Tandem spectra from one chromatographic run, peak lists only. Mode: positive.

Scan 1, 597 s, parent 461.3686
**large (above 10% of base peak)** 162.1113,163.1175,205.1061,206.1121,223.1390,401.3482
**small (below 10%)** 133.0847,134.0908,136.1065,163.0958,164.1015,190.1063,191.1126,192.0968,204.1000,400.3422,442.3538,443.3616

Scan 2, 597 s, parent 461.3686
**large (above 10% of base peak)** 205.1645,206.1368,223.1667,401.3806,428.4322,429.3791,442.4302,443.4127
**small (below 10%)** 163.1504,204.2083,400.4550

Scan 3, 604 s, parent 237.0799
**large (above 10% of base peak)** 177.1696,179.0747,191.1628,201.1890,219.1595,220.0934
**small (below 10%)** 121.1386,123.0910,127.1271,135.0920,138.0964,139.1279,141.1866,153.1347,161.1468,163.1023,172.1838,181.1829,193.1312,195.0621,209.1222

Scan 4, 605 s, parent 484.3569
**large (above 10% of base peak)** 421.0621,424.0633,425.1252,426.2170,452.1977,466.1774,467.2563,475.6823

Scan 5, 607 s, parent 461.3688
**large (above 10% of base peak)** 162.1112,163.1174,205.1060,206.1120,223.1389,401.3480
**small (below 10%)** 133.0845,134.0908,136.1062,163.0954,164.1011,173.0793,190.1062,191.1124,192.0968,204.0998,222.1325,400.3419,442.3539,443.3621

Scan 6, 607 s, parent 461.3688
**large (above 10% of base peak)** 205.1208,206.1005,223.1634,401.3742,428.4117,429.3635,442.4284,443.3707
**small (below 10%)** 163.1888,204.0997,222.1769,400.4366,444.3483

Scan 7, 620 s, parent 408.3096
**large (above 10% of base peak)** 113.1340,180.9297,220.2522,221.2605,222.1749,250.2205,266.1508,295.2624,296.1116,307.1655,309.1994,320.0801,321.1326,323.1337,323.9640,348.2145,349.1404,350.2499,351.2056,352.3276,362.3850,364.0229,365.1348,366.0020,372.2008,373.1795,376.2137,389.3426,390.2754,391.1981
**small (below 10%)** 99.0924,131.0874,209.0543,277.0811,290.9715,355.3162

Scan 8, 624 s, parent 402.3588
**large (above 10% of base peak)** 174.1319,269.2423,311.3209,402.3633
**small (below 10%)** 156.1486,283.2565,343.2401,367.2126,384.2245,385.1563

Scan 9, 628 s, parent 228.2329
**large (above 10% of base peak)** 193.1466,211.1361,228.2361
**small (below 10%)** 70.9878,88.1177,101.1314,115.0542,144.1359,151.1396,168.1410,169.0928,170.1131,172.1932,175.1595,186.2310,210.1901

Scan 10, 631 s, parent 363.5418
**large (above 10% of base peak)** 90.1264,94.1214,130.0485,190.1448,338.4021

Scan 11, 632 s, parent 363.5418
**large (above 10% of base peak)** 123.1648,133.0949,138.8826,149.1081,151.1360,152.0604,153.1626,163.2061,177.1855,187.2269,191.1585,195.0833,225.0491,236.9724,247.0574,249.1659,251.2440,273.2939,275.2352,287.3291,289.2289,301.3618,304.3082,305.1204,307.2219,308.3777,310.8364,317.3890,319.0690,321.2454,327.2278,328.1708,331.3547,332.2404,335.4065,336.1846

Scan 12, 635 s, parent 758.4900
**large (above 10% of base peak)** 281.0995,374.2592,503.1221,505.3105,673.2333,698.4223,700.3669,701.3658,702.4070,740.2734,741.3838
**small (below 10%)** 365.0855,429.1790,477.3075,504.3049,531.0961,539.3497,618.9514,629.7844,645.4762,646.5582,668.2587,669.3510,673.9869,681.5541,696.0202,699.3568,703.4065,714.3500,720.2602,722.1741,723.3254,726.3822,728.4395,733.3088,749.2902

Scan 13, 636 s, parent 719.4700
**large (above 10% of base peak)** 646.3922,663.3494,702.3790
**small (below 10%)** 191.1066,192.2377,533.3000,534.2281,645.4669,700.8992

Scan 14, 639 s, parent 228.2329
**large (above 10% of base peak)** 168.1702,175.1913,193.1632,210.1176,211.2271
**small (below 10%)** 97.1255,170.1880,187.0324,192.2488

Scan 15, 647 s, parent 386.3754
**large (above 10% of base peak)** 326.3044,327.2547,331.1541,351.2541,368.2216,369.2561
**small (below 10%)** 99.1031,109.1450,118.9871,121.0809,129.0892,136.9830,160.1950,169.0816,176.1072,181.0984,183.1586,186.1003,197.1890,248.1966,254.9105,273.3173,279.3023,281.1412,294.2484,309.1165,311.3510,312.2333,323.0569,325.2539,328.1520,330.0643,342.1636,359.2079,370.3495,382.4057

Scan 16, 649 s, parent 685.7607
**large (above 10% of base peak)** 366.2694,685.7615
**small (below 10%)** 336.2593,354.2700,367.2726

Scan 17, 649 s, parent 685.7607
**large (above 10% of base peak)** 366.2671
**small (below 10%)** 367.2688,653.7669,667.6795

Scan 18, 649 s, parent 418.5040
**large (above 10% of base peak)** 357.4413,376.4575,377.4610
**small (below 10%)** 375.4504

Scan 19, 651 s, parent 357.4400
**large (above 10% of base peak)** 356.4348,357.4408
**small (below 10%)** 356.2942,357.1482,357.2730,357.3040,357.3526

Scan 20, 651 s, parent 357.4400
**large (above 10% of base peak)** 357.4372
**small (below 10%)** 311.2468,339.1485

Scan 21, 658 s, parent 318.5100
**large (above 10% of base peak)** 110.1270,150.0790,184.1779,196.2492,286.3406,287.6870,315.8281

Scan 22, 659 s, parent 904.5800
**large (above 10% of base peak)** 887.6806
**small (below 10%)** 309.2707,385.4707,585.4523,586.5457,630.1989,635.4272,677.0856,799.7775,800.5687,819.6249,822.9046,843.7064,844.7907,846.5886,856.7310,868.9569,886.3719

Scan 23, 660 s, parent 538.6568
**large (above 10% of base peak)** 132.0964,132.1186,146.1122,206.1557,238.1822
**small (below 10%)** 131.1123,164.1450,184.0742,205.1497,207.1598

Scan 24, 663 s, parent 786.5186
**large (above 10% of base peak)** 311.2990,350.2318,415.3032,468.2475,480.3480,484.3428,493.5212,502.2195,502.8405,520.3094,523.1774,539.5027,568.3634,629.5461,636.6293,641.7141,655.4871,656.4313,672.8519,688.8657,701.2220,705.4750,726.4290,727.8087,728.5506,730.2812,731.3545,744.4313,748.3311,751.3990,752.6898,754.4827,756.8531,768.6575,769.6567,777.6133

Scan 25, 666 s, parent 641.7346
**large (above 10% of base peak)** 323.2271,341.2379,641.7355
**small (below 10%)** 324.2309

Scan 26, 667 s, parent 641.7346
**large (above 10% of base peak)** 323.2130
**small (below 10%)** 324.1697,341.1683

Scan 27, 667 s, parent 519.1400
**large (above 10% of base peak)** 107.0494,149.0459,163.0764,164.0714,179.1071,234.0527,281.0521,299.0627,306.1124,311.2974,344.9790,415.0383,459.1460,477.1548,504.1811,519.1454
**small (below 10%)** 133.0853,147.0664,152.0847,234.9888,334.8656

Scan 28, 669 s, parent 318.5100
**large (above 10% of base peak)** 154.1925,157.1529,202.8375,234.2692,276.1883,296.2877,300.1393,301.0446

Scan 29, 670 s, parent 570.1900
**large (above 10% of base peak)** 131.9740,133.0866,166.9217,185.9319,186.1144,253.7733,274.2238,311.2956,317.2157,332.0413,475.0693

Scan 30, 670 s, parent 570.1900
**large (above 10% of base peak)** 371.1799,372.1738,373.0902,521.1558,551.3401,552.4454,553.3929
**small (below 10%)** 312.2757,323.2030,325.2037,434.9668,438.3741,439.2641,440.2516,455.3262,477.5114,481.2292,485.3115,492.3452,506.8836,509.3334,510.2911,511.3085,512.3557,519.3864,520.3533,525.3444,526.5575,527.3983,533.4005,534.6164,535.4025,537.5968,561.1205

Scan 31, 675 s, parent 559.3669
**large (above 10% of base peak)** 429.3563,474.0566,499.3806,501.1844,503.2578,541.3754,542.4369
**small (below 10%)** 240.9757,273.1987,293.0415,295.3113,297.3712,321.1541,322.3708,367.2325,369.2538,371.2117,385.3001,405.3773,409.2577,415.3653,417.9509,427.2885,463.3636,483.5715,485.3894,487.5360,493.7676,498.6743,513.3757,515.3857,517.2582,521.1818,522.5202,523.6097,524.4507

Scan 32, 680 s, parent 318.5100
**large (above 10% of base peak)** 99.1151,157.1565,219.1983,258.2363,274.2752,298.9125,300.1268,301.0728
**small (below 10%)** 163.1945,194.1708,282.8232

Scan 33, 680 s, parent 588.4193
**large (above 10% of base peak)** 501.3962,527.9680,528.8249,552.3549,553.3803,569.4537,570.5922,571.4335,588.4258
**small (below 10%)** 245.1857,269.1748,270.0345,287.1083,304.9307,321.3025,360.2648,371.3331,398.4603,400.3298,439.2132,441.4196,451.5499,459.3026,484.4884,500.4924,503.2601,506.1373,506.8214,511.5176,529.7072,530.4332,531.1990,535.2289,543.5513,545.3379,556.4680

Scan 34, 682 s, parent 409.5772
**large (above 10% of base peak)** 109.1204
**small (below 10%)** 108.1438,110.1380,348.6791,390.7044

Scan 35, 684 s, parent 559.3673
**large (above 10% of base peak)** 503.2479,541.4712
**small (below 10%)** 499.3651,501.4458,504.2614,542.4591

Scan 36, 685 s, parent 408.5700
**large (above 10% of base peak)** 108.0960,109.1022,348.2588
**small (below 10%)** 98.9755,366.2692

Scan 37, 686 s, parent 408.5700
**large (above 10% of base peak)** 108.1170,109.1111,347.7649
**small (below 10%)** 107.1196,349.3409,377.3713,391.3415

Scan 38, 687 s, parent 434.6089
**large (above 10% of base peak)** 134.1342
**small (below 10%)** 116.1012,133.1282

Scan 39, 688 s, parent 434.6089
**large (above 10% of base peak)** 134.1335
**small (below 10%)** 133.1274,135.1091,415.6918

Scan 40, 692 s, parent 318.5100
**large (above 10% of base peak)** 123.1505,157.1732,206.2140,221.1954,223.1076,231.1662,258.2619,259.2431,283.9052,299.3586,300.3238,301.2860
**small (below 10%)** 145.0088,158.2065,168.9989,197.1577,276.2900

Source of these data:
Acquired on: LTQ Velos ETD
Method: LC-MS/MS lipidomics, positive mode
Run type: pooled QC
Project: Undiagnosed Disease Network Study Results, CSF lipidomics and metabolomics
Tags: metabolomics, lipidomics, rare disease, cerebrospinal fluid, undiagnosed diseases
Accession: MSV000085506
